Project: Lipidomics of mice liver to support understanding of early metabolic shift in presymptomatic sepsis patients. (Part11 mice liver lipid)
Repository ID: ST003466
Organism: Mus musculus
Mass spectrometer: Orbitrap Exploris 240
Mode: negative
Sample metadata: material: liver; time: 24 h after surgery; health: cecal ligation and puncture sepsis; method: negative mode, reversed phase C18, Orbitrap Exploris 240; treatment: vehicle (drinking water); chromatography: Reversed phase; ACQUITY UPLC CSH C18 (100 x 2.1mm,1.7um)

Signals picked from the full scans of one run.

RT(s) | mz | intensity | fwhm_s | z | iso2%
270 | 574.451 | 1.4e5 | 5 | - | -
270 | 346.177 | 1.1e5 | 5 | - | -
274 | 205.840 | 2.3e5 | 37 | - | -
274 | 207.837 | 2.2e5 | 39 | - | -
278 | 255.822 | 1.1e5 | 41 | - | -
278 | 261.892 | 8.8e4 | 41 | - | -
278 | 829.134 | 1.2e5 | 6 | 1 | 66
279 | 618.477 | 1.0e5 | 5 | 1 | -
279 | 574.451 | 7.5e4 | 5 | 1 | -
280 | 881.518 | 1.2e5 | 5 | 1 | -
284 | 201.071 | 3.7e5 | 5 | - | -
284 | 942.068 | 3.3e5 | 7 | - | -
284 | 508.876 | 2.5e5 | 45 | - | -
284 | 498.848 | 1.3e5 | 5 | - | -
284 | 418.894 | 1.2e5 | 7 | - | -
284 | 300.902 | 8.9e4 | 28 | - | -
284 | 922.027 | 3.4e5 | 8 | 1 | 30
284 | 203.074 | 3.3e5 | 5 | - | -
284 | 891.169 | 1.9e5 | 6 | - | -
284 | 227.496 | 1.6e5 | 5 | - | -
284 | 876.101 | 1.6e5 | 5 | - | -
284 | 872.544 | 1.1e5 | 6 | - | -
284 | 486.882 | 1.1e5 | 6 | - | -
284 | 712.776 | 1.0e5 | 7 | - | -
285 | 905.063 | 3.7e5 | 8 | - | -
285 | 917.167 | 3.6e5 | 7 | - | -
285 | 886.132 | 3.5e5 | 7 | 1 | 63
285 | 941.146 | 3.4e5 | 7 | - | -
285 | 897.081 | 2.9e5 | 7 | 1 | -
285 | 570.846 | 2.8e5 | 9 | - | -
285 | 849.160 | 2.8e5 | 4 | 1 | -
285 | 502.859 | 2.5e5 | 15 | - | -
285 | 943.147 | 2.4e5 | 7 | - | -
285 | 838.175 | 2.3e5 | 3 | 1 | 46
285 | 837.175 | 2.0e5 | 5 | - | -
285 | 916.188 | 1.9e5 | 7 | - | -
285 | 890.173 | 1.9e5 | 6 | - | -
285 | 915.190 | 1.7e5 | 5 | - | -
285 | 945.067 | 1.7e5 | 7 | 1 | -
285 | 847.086 | 1.7e5 | 5 | 1 | 72
